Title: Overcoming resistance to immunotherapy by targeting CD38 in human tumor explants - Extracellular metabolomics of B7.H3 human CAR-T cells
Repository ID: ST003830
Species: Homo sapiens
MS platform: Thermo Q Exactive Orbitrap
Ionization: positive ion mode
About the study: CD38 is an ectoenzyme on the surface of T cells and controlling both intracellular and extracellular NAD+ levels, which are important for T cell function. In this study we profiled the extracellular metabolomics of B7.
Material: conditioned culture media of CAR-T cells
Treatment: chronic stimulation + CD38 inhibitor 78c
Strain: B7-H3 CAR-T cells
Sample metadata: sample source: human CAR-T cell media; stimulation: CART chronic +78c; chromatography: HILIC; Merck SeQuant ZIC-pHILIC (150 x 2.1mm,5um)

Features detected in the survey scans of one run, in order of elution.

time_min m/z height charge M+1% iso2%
4.78 121.078 1.5e6 - - -
4.78 212.103 1.1e6 - - -
4.78 222.122 6.5e5 - - -
4.78 172.116 6.3e5 - - -
4.78 347.103 5.3e5 - - -
4.78 337.102 4.1e5 - - -
4.80 120.076 3.8e6 - - -
4.80 88.076 1.1e6 - - -
4.80 217.064 7.7e5 - - -
4.80 96.056 4.5e5 - - -
4.82 705.225 3.1e6 1 34 -
4.82 166.075 2.1e6 - - -
4.82 298.114 1.8e6 - - -
4.82 166.098 1.6e6 - - -
4.82 166.103 1.0e6 - - -
4.82 311.037 8.7e5 - - -
4.82 120.091 7.9e5 - - -
4.82 120.072 7.5e5 - - -
4.82 481.175 6.1e5 - - -
4.84 114.037 2.9e6 - - -
4.84 250.092 2.4e6 - - -
4.84 166.029 2.1e6 - - -
4.84 120.045 1.7e6 - - -
4.84 174.058 1.7e6 - - -
4.84 356.125 6.8e5 - - -
4.84 464.162 5.1e5 - - -
4.86 727.208 3.0e6 1 42 -
4.86 550.198 2.7e6 1 23 -
4.86 120.087 2.1e6 - - -
4.86 120.089 9.2e5 - - -
4.86 241.064 8.1e5 - - -
4.86 174.113 8.1e5 - - -
4.86 177.102 5.4e5 - - -
4.86 91.736 4.3e5 - - -
4.88 207.113 2.7e6 - - -
4.88 311.132 1.6e6 - - -
4.88 148.076 1.3e6 - - -
4.88 121.065 1.2e6 - - -
4.88 154.098 1.1e6 - - -
4.88 152.108 8.3e5 - - -
4.88 186.088 8.1e5 - - -
4.88 102.047 7.5e5 - - -
4.88 105.070 6.3e5 - - -
4.88 88.278 5.7e5 - - -
4.88 353.295 5.6e5 - - -
4.88 236.092 5.2e5 - - -
4.88 197.075 4.1e5 - - -
4.88 311.160 3.7e5 - - -
4.90 128.101 3.4e6 - - -
4.90 353.139 2.7e6 - - -
4.90 121.078 2.3e6 - - -
4.90 268.133 2.1e6 - - -
4.90 91.054 1.8e6 - - -
4.90 325.154 1.7e6 - - -
4.90 77.039 1.6e6 - - -
4.90 347.083 1.1e6 - - -
4.90 347.137 9.4e5 - - -
4.90 162.039 8.5e5 - - -
4.90 79.054 7.6e5 - - -
4.90 598.208 5.5e5 - - -
4.90 189.070 4.3e5 - - -
4.92 331.109 3.5e6 - - -
4.92 210.050 1.8e6 - - -
4.92 560.206 1.7e6 1 38 -
4.92 155.034 1.5e6 - - -
4.92 124.085 9.1e5 - - -
4.92 191.090 6.8e5 - - -
4.92 158.090 6.3e5 - - -
4.92 158.093 5.5e5 - - -
4.94 127.087 2.9e6 - - -
4.94 128.053 1.8e6 - - -
4.94 120.067 1.7e6 - - -
4.94 353.291 5.2e5 - - -
4.94 393.069 4.8e5 - - -
4.94 181.080 4.7e5 - - -
4.96 395.127 2.0e6 1 27 -
4.96 230.114 1.5e6 - - -
4.96 119.073 1.1e6 - - -
4.96 353.087 9.2e5 - - -
4.96 178.118 5.9e5 - - -
4.96 420.202 4.7e5 - - -
4.98 311.122 1.9e6 - - -
4.98 518.196 1.6e6 - - -
4.98 506.206 3.8e5 - - -
4.98 489.226 3.7e5 - - -
5.00 263.121 1.1e6 - - -
5.00 91.053 4.9e5 - - -
5.00 217.140 3.7e5 - - -
5.01 113.071 5.0e5 - - -
5.03 398.128 8.2e5 - - -
5.03 252.034 8.0e5 - - -
5.03 222.080 6.2e5 - - -
5.03 293.113 5.3e5 - - -
5.05 213.099 1.7e6 - - -
5.05 232.101 1.1e6 - - -
5.05 248.149 1.0e6 - - -
5.05 146.980 5.1e5 - - -
5.05 279.159 3.6e5 - - -
5.05 200.103 3.3e5 - - -
5.07 296.159 1.9e6 - - -
5.07 415.099 1.6e6 - - -
5.07 200.092 1.2e6 - - -
5.07 127.050 1.2e6 - - -
5.07 325.121 1.2e6 - - -
5.07 404.218 7.7e5 - - -
5.07 176.092 5.7e5 - - -
5.07 357.118 4.9e5 - - -
5.07 155.107 3.8e5 - - -
5.07 87.063 3.8e5 - - -
5.07 352.068 3.6e5 - - -
5.07 253.131 3.4e5 - - -
5.07 326.158 3.3e5 - - -
5.07 115.123 3.2e5 - - -
5.09 320.151 1.6e6 - - -
5.09 127.123 9.0e5 - - -
5.09 192.102 6.6e5 - - -
5.09 152.082 4.5e5 - - -
5.09 236.092 4.0e5 - - -
5.09 100.076 3.6e5 - - -
5.11 198.079 5.8e5 - - -
5.11 358.167 5.1e5 - - -
5.11 158.081 3.8e5 - - -
5.11 247.098 3.5e5 - - -
5.11 186.113 3.5e5 - - -
5.11 109.101 3.5e5 - - -
5.11 189.087 3.3e5 - - -
5.13 258.134 2.4e6 1 22 -
5.13 173.045 2.1e6 - - -
5.13 458.200 8.9e5 - - -
5.13 245.113 6.0e5 - - -
5.13 376.177 5.7e5 - - -
5.13 220.082 5.4e5 - - -
5.13 290.087 5.0e5 - - -
5.13 190.071 4.5e5 - - -
5.13 261.108 4.4e5 - - -
5.13 254.141 4.1e5 - - -
5.15 127.087 3.7e6 - - -
5.15 172.061 2.5e6 - - -
5.15 186.076 1.7e6 - - -
5.15 189.073 1.7e6 - - -
5.15 144.066 1.4e6 - - -
5.15 248.094 1.4e6 - - -
5.15 234.077 1.1e6 - - -
5.15 137.082 1.1e6 - - -
5.15 393.192 1.0e6 - - -
5.15 140.082 9.4e5 - - -
5.15 332.112 9.0e5 - - -
5.15 156.077 8.9e5 - - -
5.15 242.114 7.7e5 - - -
5.15 243.098 7.4e5 - - -
5.15 138.055 7.0e5 - - -
5.15 122.071 7.0e5 - - -
5.15 234.149 6.9e5 - - -
5.15 136.087 6.1e5 - - -
5.15 151.098 5.3e5 - - -
5.15 184.061 5.3e5 - - -
5.15 179.093 5.3e5 - - -
5.15 162.076 5.2e5 - - -
5.15 347.103 5.1e5 - - -
5.15 197.092 4.8e5 - - -
5.15 457.203 4.8e5 - - -
5.15 160.061 4.7e5 - - -
5.15 331.130 4.6e5 - - -
5.15 218.103 4.3e5 - - -
5.15 415.123 4.3e5 - - -
5.15 231.149 4.2e5 - - -
5.15 123.067 4.1e5 - - -
5.15 163.098 4.0e5 - - -
5.15 408.188 3.7e5 - - -
5.15 234.097 3.6e5 - - -
5.15 168.113 3.3e5 - - -
5.17 104.071 2.8e6 - - -
5.17 255.098 2.8e6 - - -
5.17 230.139 2.1e6 - - -
5.17 413.125 1.9e6 - - -
5.17 204.087 1.7e6 - - -
5.17 139.098 1.4e6 - - -
5.17 183.077 6.9e5 - - -
5.17 201.124 6.6e5 - - -
5.17 213.087 6.5e5 - - -
5.17 187.225 6.4e5 - - -
5.17 261.040 5.7e5 - - -
5.17 137.038 5.4e5 - - -
5.17 141.070 4.7e5 - - -
5.17 412.129 4.5e5 - - -
5.17 168.138 4.1e5 - - -
5.17 273.078 3.7e5 - - -
5.17 178.123 3.6e5 - - -
5.17 260.044 3.6e5 - - -
5.17 237.196 3.2e5 - - -
5.19 291.119 2.4e6 - - -
5.19 156.066 1.7e6 - - -
5.19 137.040 1.7e6 - - -
5.19 128.071 1.2e6 - - -
5.19 111.055 9.1e5 - - -
5.19 283.140 4.8e5 - - -
5.19 388.125 4.1e5 - - -
5.19 514.155 3.9e5 - - -
5.19 124.063 3.9e5 - - -
5.19 411.185 3.3e5 - - -
